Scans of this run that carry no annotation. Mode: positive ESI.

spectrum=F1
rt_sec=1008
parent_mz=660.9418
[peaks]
    173.0211	10
    207.2120	6
    221.2265	8
    235.2413	6
    261.2585	11
    263.2720	16
    264.2760	6
    279.2684	53
    280.2699	8
    281.2842	12
    297.2794	13
    395.2558	44
    396.2585	16
    519.5123	8
    521.4900	25
    522.4929	7
    617.4881	100
    618.4923	57
    619.4963	19
    620.4963	6
    634.5176	5
    636.5286	7
//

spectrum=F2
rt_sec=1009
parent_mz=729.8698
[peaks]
    285.2574	16
    286.2601	7
    287.2716	4
    292.2634	6
    302.2845	13
    304.3005	19
    362.3037	10
    364.3193	17
    552.5114	8
    559.5079	14
    560.5093	9
    570.5221	37
    571.5267	15
    572.5320	6
    586.5185	12
    587.5229	11
    588.5336	100
    589.5375	36
    590.5432	9
    617.4876	6
    668.5010	5
    711.5387	5
//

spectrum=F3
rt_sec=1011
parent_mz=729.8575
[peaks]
    207.2113	10
    285.2569	12
    302.2837	16
    304.2983	14
    344.2933	6
    362.3053	11
    363.3058	6
    364.3192	12
    552.5130	9
    559.5079	19
    560.5103	8
    568.5081	7
    570.5229	46
    571.5269	19
    572.5317	6
    586.5165	16
    587.5198	8
    588.5332	100
    589.5358	45
    590.5419	13
    660.5293	8
    668.4985	5
//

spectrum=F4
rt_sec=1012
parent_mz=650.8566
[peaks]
    268.2644	8
    269.2654	5
    495.4799	17
    509.4907	100
    510.4948	37
    511.5012	13
    622.5124	4
//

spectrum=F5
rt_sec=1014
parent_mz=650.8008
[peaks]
    268.2620	9
    383.2560	5
    495.4739	4
    507.4787	7
    509.4917	100
    510.4951	33
    511.4987	6
    634.5079	3
    636.5175	5
//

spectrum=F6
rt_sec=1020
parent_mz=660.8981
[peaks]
    165.1634	5
    173.0206	8
    253.2529	5
    261.2582	10
    263.2729	12
    279.2681	33
    280.2712	9
    281.2861	8
    297.2790	13
    377.2494	4
    395.2544	44
    396.2588	7
    519.5140	9
    521.4899	15
    522.4972	9
    523.4995	4
    617.4887	100
    618.4923	33
    619.4927	10
    650.5099	5
//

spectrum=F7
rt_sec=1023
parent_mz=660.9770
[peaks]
    173.0217	11
    179.1805	5
    180.0417	5
    221.2264	7
    235.2423	8
    253.2496	5
    261.2568	7
    263.2727	4
    279.2679	30
    280.2690	7
    281.2830	14
    297.2793	6
    395.2545	39
    396.2563	6
    519.5107	5
    521.4885	14
    522.4949	7
    617.4885	100
    618.4909	48
    619.4925	14
    620.5029	4
    634.5172	5
//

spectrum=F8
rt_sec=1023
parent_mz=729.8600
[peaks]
    207.2100	6
    285.2578	19
    286.2598	5
    302.2842	8
    304.2995	16
    305.3047	8
    362.3042	10
    364.3199	9
    550.4948	7
    552.5111	7
    553.5148	6
    559.5074	23
    560.5115	10
    568.5079	6
    570.5231	42
    570.5571	7
    571.5264	19
    572.5323	6
    586.5179	17
    588.5325	100
    589.5369	38
    590.5432	11
//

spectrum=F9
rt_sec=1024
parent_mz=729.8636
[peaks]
    285.2574	12
    292.2641	5
    302.2837	6
    304.2999	12
    362.3048	12
    364.3199	11
    552.5104	6
    553.5165	4
    559.5090	18
    568.5040	9
    570.5235	44
    571.5252	17
    572.5320	7
    586.5182	10
    587.5219	4
    588.5333	100
    589.5369	40
    590.5458	20
    591.5463	4
    660.5292	8
    661.5316	6
    711.5393	6
//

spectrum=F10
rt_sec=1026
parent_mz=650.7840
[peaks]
    225.2215	4
    268.2637	8
    269.2657	3
    283.2634	5
    285.2794	3
    383.2536	3
    426.2955	3
    495.4711	4
    496.4783	3
    507.4782	4
    509.4914	100
    510.4946	41
    511.4940	11
    634.5148	4
//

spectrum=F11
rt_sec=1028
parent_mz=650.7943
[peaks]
    211.2438	3
    225.2225	4
    267.2690	3
    268.2624	5
    383.2525	5
    495.4820	4
    509.4908	100
    510.4946	39
    511.4974	10
//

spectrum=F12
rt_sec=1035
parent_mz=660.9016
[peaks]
    173.0209	11
    180.0415	12
    221.2282	10
    261.2589	14
    263.2718	13
    264.2767	5
    279.2667	44
    280.2701	12
    281.2821	15
    297.2783	14
    377.2420	6
    395.2548	33
    396.2579	8
    521.4914	18
    522.4948	6
    617.4886	100
    618.4932	42
    619.4940	9
    623.5343	9
    624.5324	6
    636.5276	6
    650.5059	12
//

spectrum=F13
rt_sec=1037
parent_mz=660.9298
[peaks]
    155.0104	5
    173.0208	8
    179.1794	6
    180.0436	6
    239.2349	5
    261.2564	11
    263.2709	10
    279.2684	49
    280.2711	10
    281.2833	11
    297.2762	9
    377.2463	12
    395.2542	32
    396.2614	8
    519.5109	11
    521.4901	14
    522.4973	7
    617.4894	100
    618.4930	50
    619.4965	10
    636.5377	5
    650.5067	5
//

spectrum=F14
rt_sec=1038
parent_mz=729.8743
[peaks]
    285.2569	12
    286.2636	8
    287.2717	9
    302.2826	12
    304.2984	20
    362.3060	14
    362.3381	9
    364.3199	17
    552.5118	7
    553.5146	6
    559.5079	24
    560.5095	14
    570.5223	46
    570.5582	15
    571.5231	18
    571.5656	6
    586.5163	11
    587.5181	7
    588.5341	100
    588.5661	17
    589.5368	35
    590.5438	12
//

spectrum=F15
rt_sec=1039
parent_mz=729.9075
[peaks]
    207.2108	5
    285.2574	13
    287.2729	7
    302.2856	6
    304.2988	15
    362.3035	10
    364.3214	12
    552.5145	5
    559.5072	20
    560.5096	8
    568.5084	7
    570.5234	31
    570.5585	12
    571.5262	14
    572.5325	6
    586.5162	6
    587.5192	4
    588.5334	100
    589.5374	36
    589.5717	9
    590.5443	15
    660.5294	5
//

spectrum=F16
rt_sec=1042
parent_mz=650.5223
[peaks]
    211.2394	3
    237.2205	5
    268.2641	7
    269.2682	3
    333.2902	3
    351.3001	18
    352.2823	10
    352.3014	6
    369.3098	26
    370.3113	6
    371.3170	3
    383.2540	4
    387.3194	8
    388.3246	2
    395.3273	5
    495.4719	4
    507.4738	2
    509.4911	100
    510.4936	37
    511.4953	4
    631.5346	4
    636.5023	3
//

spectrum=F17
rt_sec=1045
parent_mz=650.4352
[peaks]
    159.0774	2
    211.2430	5
    237.2208	5
    268.2637	10
    333.2899	4
    351.2994	17
    352.2844	11
    353.2837	3
    369.3102	29
    370.3113	4
    371.3215	2
    377.3116	2
    383.2564	6
    387.3208	8
    388.3234	2
    395.3258	7
    396.3273	4
    495.4742	4
    509.4916	100
    510.4935	40
    511.4948	8
    631.5352	4
//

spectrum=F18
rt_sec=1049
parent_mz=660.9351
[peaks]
    173.0225	6
    180.0417	7
    261.2567	13
    263.2735	14
    279.2681	26
    280.2711	15
    281.2833	9
    297.2811	8
    298.2798	6
    377.2441	10
    378.2449	6
    395.2528	42
    396.2575	18
    519.5098	9
    521.4906	16
    617.4886	100
    618.4930	32
    619.4948	13
    637.5480	16
    638.5502	10
    650.5093	8
    651.5082	7
//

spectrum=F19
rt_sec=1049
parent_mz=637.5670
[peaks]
    159.0757	9
    237.2204	7
    251.2376	7
    269.2837	26
    285.2783	13
    347.3054	23
    351.2989	14
    352.2849	8
    365.3150	100
    366.2998	30
    366.3178	31
    367.3031	7
    369.3107	28
    370.3138	9
    383.3256	97
    384.3283	32
    401.3371	23
    495.4754	23
    496.4779	10
    591.4745	8
    593.4876	13
    619.5355	14
//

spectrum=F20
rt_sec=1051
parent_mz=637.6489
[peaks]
    237.2253	9
    255.2708	9
    268.2637	9
    269.2828	24
    279.2691	9
    285.2821	11
    347.3042	20
    351.2982	13
    365.3156	100
    366.3011	40
    367.3034	12
    369.3105	34
    383.2514	11
    383.3257	98
    384.3275	29
    385.3346	15
    401.3352	37
    495.4741	35
    496.4799	13
    593.4908	14
    619.5353	18
    620.5443	10
//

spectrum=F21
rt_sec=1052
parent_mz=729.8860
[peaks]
    285.2575	29
    286.2603	10
    302.2844	12
    304.2994	22
    362.3041	14
    364.3200	23
    552.5104	13
    559.5070	25
    560.5093	10
    570.5222	41
    570.5553	25
    571.5258	24
    571.5616	12
    572.5338	13
    586.5170	10
    587.5211	10
    588.5333	100
    588.5672	34
    589.5348	43
    589.5685	15
    590.5474	15
    637.5435	10
//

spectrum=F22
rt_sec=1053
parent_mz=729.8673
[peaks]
    285.2572	13
    286.2589	6
    302.2849	9
    304.2989	19
    362.3046	6
    362.3404	11
    364.3182	11
    559.5060	16
    560.5105	9
    570.5217	46
    570.5563	18
    571.5253	21
    571.5588	9
    586.5186	7
    588.5330	100
    588.5646	26
    589.5344	42
    589.5690	8
    590.5460	13
    591.5452	8
    660.5314	9
    668.5004	6
//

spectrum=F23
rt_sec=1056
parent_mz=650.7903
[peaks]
    225.2230	4
    268.2634	8
    383.2497	4
    495.4762	4
    507.4755	3
    508.4858	3
    509.4912	100
    510.4944	49
    511.4980	10
    634.5136	3
//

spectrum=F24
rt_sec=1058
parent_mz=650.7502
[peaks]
    211.2453	4
    268.2624	8
    283.2648	3
    383.2533	4
    495.4740	6
    509.4911	100
    510.4949	26
    511.5004	7
//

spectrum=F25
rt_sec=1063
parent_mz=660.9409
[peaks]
    180.0403	6
    219.2071	7
    233.2238	6
    261.2573	8
    263.2740	14
    279.2676	35
    280.2707	13
    297.2783	14
    347.3077	8
    365.3142	26
    366.2990	5
    383.3261	27
    395.2553	42
    396.2561	8
    521.4872	11
    522.4922	9
    617.4898	100
    618.4933	37
    619.4985	11
    636.5281	6
    645.5598	5
    650.5087	9
//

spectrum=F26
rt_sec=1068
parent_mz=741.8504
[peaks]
    207.2111	8
    280.2617	7
    285.2571	23
    286.2563	6
    302.2839	8
    307.2829	5
    376.3205	18
    377.3213	6
    564.5093	12
    565.5148	8
    582.5211	48
    583.5248	16
    584.5336	9
    586.5508	6
    600.5329	100
    601.5370	43
    602.5438	16
    603.5487	9
    604.5625	9
    650.5117	5
    660.5318	10
    686.5465	6
//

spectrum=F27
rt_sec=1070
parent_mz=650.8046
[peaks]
    243.2327	3
    267.2660	3
    268.2635	10
    269.2827	3
    283.2595	3
    365.3144	5
    381.3110	4
    383.2546	5
    383.3258	3
    426.2978	3
    509.4904	100
    510.4941	31
    511.4968	7
//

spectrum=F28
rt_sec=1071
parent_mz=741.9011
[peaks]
    280.2634	8
    285.2570	14
    286.2627	6
    302.2839	10
    304.3011	5
    358.3074	7
    376.2610	5
    376.3210	23
    377.3231	9
    564.5123	17
    565.5101	6
    582.5215	39
    583.5280	13
    584.5346	10
    586.5535	7
    600.5333	100
    601.5361	36
    602.5434	20
    603.5452	7
    604.5677	10
    605.5626	5
    723.5360	7
//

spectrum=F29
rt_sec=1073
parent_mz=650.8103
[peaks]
    268.2618	8
    363.2986	5
    364.3092	3
    365.3174	3
    366.2963	3
    379.3301	5
    381.3120	7
    382.3151	4
    383.2527	4
    383.3240	6
    384.3295	4
    397.3393	4
    495.4771	5
    507.4798	4
    509.4902	100
    510.4941	39
    511.4982	7
//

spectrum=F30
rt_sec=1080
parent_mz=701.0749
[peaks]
    279.2682	6
    280.2663	8
    287.2717	11
    304.2993	37
    305.3015	11
    306.2808	8
    307.2826	5
    334.3097	23
    533.4905	5
    542.5280	45
    543.5306	17
    557.4897	6
    558.4944	5
    559.5061	59
    560.5372	100
    561.5410	37
    562.5438	8
    617.4918	5
    640.5000	10
    683.5474	8
//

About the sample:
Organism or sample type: Sorangium cellulosum
Acquired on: maXis 4G
Preparation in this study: Culture extracts (pools of three biological replicates) and medium blank extracts; LC-MS on maXis 4G qTOF, auto-MS2 versus SPL-MS2 acquisition.
Extract: culture extract
Method: auto-MS2
Medium: H medium
Strain: So ceGT47
Project: Sorangium cellulosum So ce38 and So ceGT47, various media, auto-MS2 and SPL-MS2
MassIVE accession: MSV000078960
